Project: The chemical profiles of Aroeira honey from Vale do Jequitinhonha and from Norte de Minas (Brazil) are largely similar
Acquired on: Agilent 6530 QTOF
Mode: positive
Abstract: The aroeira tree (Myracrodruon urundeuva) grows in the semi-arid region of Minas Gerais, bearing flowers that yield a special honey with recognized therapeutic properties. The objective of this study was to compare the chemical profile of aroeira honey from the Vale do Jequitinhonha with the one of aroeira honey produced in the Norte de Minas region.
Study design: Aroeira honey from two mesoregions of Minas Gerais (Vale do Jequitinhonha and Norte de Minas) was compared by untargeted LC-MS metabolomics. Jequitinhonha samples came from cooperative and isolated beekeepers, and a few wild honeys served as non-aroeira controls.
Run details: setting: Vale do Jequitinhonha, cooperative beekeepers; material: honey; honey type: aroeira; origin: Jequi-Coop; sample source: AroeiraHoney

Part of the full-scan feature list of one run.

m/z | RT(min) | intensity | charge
329.173 | 7.89 | 3.1e3 | 1
279.160 | 7.89 | 2.0e3 | -
109.101 | 7.89 | 1.8e3 | -
579.294 | 7.89 | 1.8e3 | -
105.034 | 7.89 | 1.6e3 | -
223.101 | 7.89 | 9.7e2 | -
315.159 | 7.90 | 2.6e3 | 1
111.045 | 7.90 | 1.1e3 | -
120.954 | 7.91 | 2.2e3 | -
265.022 | 7.91 | 1.1e3 | -
271.205 | 7.91 | 1.0e3 | -
113.060 | 7.91 | 1.0e3 | -
162.113 | 7.91 | 9.5e2 | -
363.249 | 7.91 | 9.4e2 | -
943.992 | 7.91 | 1.4e3 | 1
146.060 | 7.92 | 2.3e3 | -
414.268 | 7.92 | 1.6e3 | -
429.238 | 7.92 | 9.5e2 | -
134.941 | 7.93 | 9.9e2 | -
123.045 | 7.94 | 1.6e3 | -
176.070 | 7.94 | 1.0e3 | -
233.137 | 7.94 | 9.2e2 | -
231.121 | 7.95 | 3.1e3 | -
328.139 | 7.95 | 1.6e3 | -
114.065 | 7.95 | 1.5e3 | -
479.165 | 7.95 | 1.3e3 | -
363.114 | 7.95 | 1.3e3 | -
313.177 | 7.95 | 1.3e3 | -
319.129 | 7.96 | 2.4e3 | -
371.170 | 7.96 | 1.4e3 | -
387.163 | 7.96 | 1.4e3 | -
236.127 | 7.96 | 1.1e3 | -
391.207 | 7.96 | 9.3e2 | -
280.048 | 7.96 | 9.2e2 | -
240.061 | 7.96 | 3.8e3 | -
103.055 | 7.96 | 3.7e3 | -
337.140 | 7.96 | 3.5e3 | 1
108.057 | 7.96 | 3.1e3 | -
349.140 | 7.96 | 2.4e3 | -
234.044 | 7.96 | 2.3e3 | -
501.159 | 7.96 | 2.2e3 | -
149.063 | 7.96 | 2.0e3 | -
126.949 | 7.96 | 1.1e3 | -
123.081 | 7.97 | 4.0e3 | -
218.079 | 7.97 | 1.7e3 | -
289.091 | 7.97 | 1.6e3 | -
332.020 | 7.97 | 1.4e3 | -
119.048 | 7.97 | 1.4e3 | -
371.165 | 7.97 | 1.2e3 | -
138.097 | 7.97 | 1.1e3 | -
104.055 | 7.97 | 9.8e2 | -
107.050 | 7.98 | 3.8e3 | -
120.057 | 7.98 | 3.2e3 | -
149.059 | 7.98 | 2.3e3 | -
365.104 | 7.98 | 1.8e3 | -
351.080 | 7.98 | 1.7e3 | -
117.057 | 7.98 | 1.5e3 | -
323.160 | 7.98 | 1.2e3 | -
201.123 | 7.98 | 1.1e3 | -
305.149 | 7.98 | 1.0e3 | -
147.046 | 7.98 | 9.8e2 | -
310.129 | 7.99 | 2.1e3 | -
144.098 | 7.99 | 9.6e2 | -
551.232 | 7.99 | 9.4e2 | -
254.093 | 8.00 | 2.3e3 | -
102.945 | 8.00 | 1.1e3 | -
445.796 | 8.01 | 2.3e3 | -
152.983 | 8.01 | 1.1e3 | -
363.119 | 8.01 | 1.0e3 | -
273.094 | 8.01 | 9.5e2 | -
258.173 | 8.01 | 9.2e2 | -
302.198 | 8.02 | 1.5e3 | -
315.156 | 8.03 | 1.7e3 | -
228.103 | 8.03 | 1.0e3 | -
114.092 | 8.04 | 3.4e3 | -
314.162 | 8.04 | 1.0e3 | -
529.203 | 8.05 | 2.9e3 | -
368.104 | 8.05 | 1.4e3 | -
121.099 | 8.05 | 1.1e3 | -
162.115 | 8.05 | 9.9e2 | -
258.077 | 8.06 | 1.7e3 | -
387.119 | 8.06 | 9.7e2 | -
363.115 | 8.06 | 9.4e2 | -
309.097 | 8.07 | 2.7e3 | -
150.112 | 8.07 | 1.3e3 | -
273.186 | 8.07 | 1.2e3 | -
116.932 | 8.07 | 1.3e3 | -
140.961 | 8.07 | 1.1e3 | -
323.111 | 8.07 | 9.9e2 | -
105.034 | 8.08 | 1.3e3 | -
207.032 | 8.08 | 9.9e2 | -
132.081 | 8.09 | 2.9e3 | -
178.086 | 8.10 | 2.1e3 | -
133.927 | 8.10 | 1.7e3 | -
390.178 | 8.10 | 1.4e3 | -
151.113 | 8.11 | 1.3e3 | -
123.117 | 8.12 | 1.0e3 | -
132.044 | 8.12 | 3.4e3 | -
242.092 | 8.12 | 2.0e3 | -
351.082 | 8.12 | 1.4e3 | -
104.049 | 8.12 | 1.4e3 | -
144.102 | 8.12 | 1.2e3 | -
223.062 | 8.12 | 1.2e3 | -
331.128 | 8.13 | 1.6e3 | -
334.105 | 8.13 | 1.1e3 | -
231.086 | 8.13 | 1.0e3 | -
178.133 | 8.14 | 1.2e3 | -
166.961 | 8.14 | 9.9e2 | -
152.980 | 8.15 | 1.4e3 | -
266.138 | 8.16 | 2.1e3 | -
356.132 | 8.16 | 2.0e3 | -
257.093 | 8.16 | 1.9e3 | 1
320.187 | 8.16 | 1.6e3 | -
441.298 | 8.16 | 1.1e3 | -
216.124 | 8.16 | 9.4e2 | -
135.080 | 8.17 | 2.5e3 | -
201.104 | 8.17 | 2.3e3 | -
244.942 | 8.17 | 2.0e3 | -
204.063 | 8.17 | 1.0e3 | -
165.056 | 8.17 | 9.7e2 | -
327.132 | 8.18 | 1.9e3 | -
108.080 | 8.18 | 1.6e3 | -
347.083 | 8.18 | 1.3e3 | -
170.996 | 8.18 | 1.2e3 | -
216.979 | 8.18 | 1.0e3 | -
133.062 | 8.19 | 9.7e2 | -
565.272 | 8.19 | 9.7e2 | -
315.159 | 8.21 | 1.9e3 | -
347.125 | 8.21 | 1.8e3 | -
371.167 | 8.22 | 2.8e3 | -
329.170 | 8.22 | 1.9e3 | 1
148.076 | 8.22 | 1.8e3 | -
129.069 | 8.22 | 9.2e2 | -
347.120 | 8.23 | 1.7e3 | -
451.166 | 8.23 | 1.4e3 | -
158.060 | 8.23 | 1.1e3 | -
924.011 | 8.23 | 1.1e3 | -
124.040 | 8.23 | 9.7e2 | -
123.099 | 8.23 | 1.6e3 | -
127.073 | 8.23 | 1.5e3 | -
223.098 | 8.23 | 1.0e3 | -
371.313 | 8.23 | 9.7e2 | -
145.086 | 8.23 | 9.6e2 | -
173.071 | 8.24 | 1.1e3 | -
114.066 | 8.24 | 1.0e3 | -
132.081 | 8.24 | 9.2e2 | -
331.129 | 8.25 | 2.8e3 | -
303.136 | 8.25 | 2.3e3 | -
365.105 | 8.25 | 1.1e3 | -
123.115 | 8.25 | 1.0e3 | -
162.056 | 8.26 | 2.3e3 | -
321.143 | 8.26 | 1.9e3 | -
276.122 | 8.26 | 1.7e3 | -
230.101 | 8.26 | 1.3e3 | -
183.101 | 8.26 | 1.0e3 | -
205.096 | 8.26 | 9.9e2 | -
258.112 | 8.26 | 9.5e2 | -
218.067 | 8.27 | 1.2e3 | -
144.101 | 8.27 | 1.1e3 | -
306.153 | 8.27 | 1.1e3 | -
389.133 | 8.28 | 3.9e3 | 1
188.071 | 8.28 | 3.7e3 | -
165.065 | 8.28 | 1.7e3 | -
382.148 | 8.28 | 1.5e3 | -
332.117 | 8.28 | 1.5e3 | -
141.002 | 8.28 | 1.2e3 | -
156.080 | 8.28 | 1.0e3 | -
146.060 | 8.28 | 3.0e3 | -
225.110 | 8.28 | 2.5e3 | -
135.045 | 8.28 | 2.0e3 | -
373.185 | 8.28 | 1.1e3 | -
243.941 | 8.28 | 9.6e2 | -
194.118 | 8.28 | 9.3e2 | -
290.114 | 8.29 | 1.9e3 | -
134.893 | 8.29 | 1.5e3 | -
180.066 | 8.29 | 1.1e3 | -
265.024 | 8.30 | 1.4e3 | -
441.801 | 8.30 | 1.3e3 | -
329.113 | 8.31 | 1.5e3 | -
321.147 | 8.31 | 1.1e3 | -
313.177 | 8.31 | 9.7e2 | -
179.071 | 8.32 | 1.4e3 | -
234.150 | 8.32 | 1.4e3 | -
410.136 | 8.32 | 1.3e3 | -
208.107 | 8.32 | 1.1e3 | -
329.117 | 8.32 | 1.0e3 | -
324.164 | 8.33 | 2.3e3 | -
133.927 | 8.33 | 1.3e3 | -
132.102 | 8.33 | 1.1e3 | -
446.796 | 8.33 | 1.0e3 | -
429.241 | 8.33 | 1.0e3 | -
259.080 | 8.34 | 1.4e3 | -
167.034 | 8.34 | 1.3e3 | -
140.956 | 8.34 | 1.2e3 | -
109.076 | 8.34 | 9.5e2 | -
303.144 | 8.34 | 1.5e3 | -
274.107 | 8.36 | 1.5e3 | -
360.106 | 8.36 | 1.4e3 | -
463.172 | 8.36 | 1.2e3 | -
279.134 | 8.36 | 9.8e2 | -
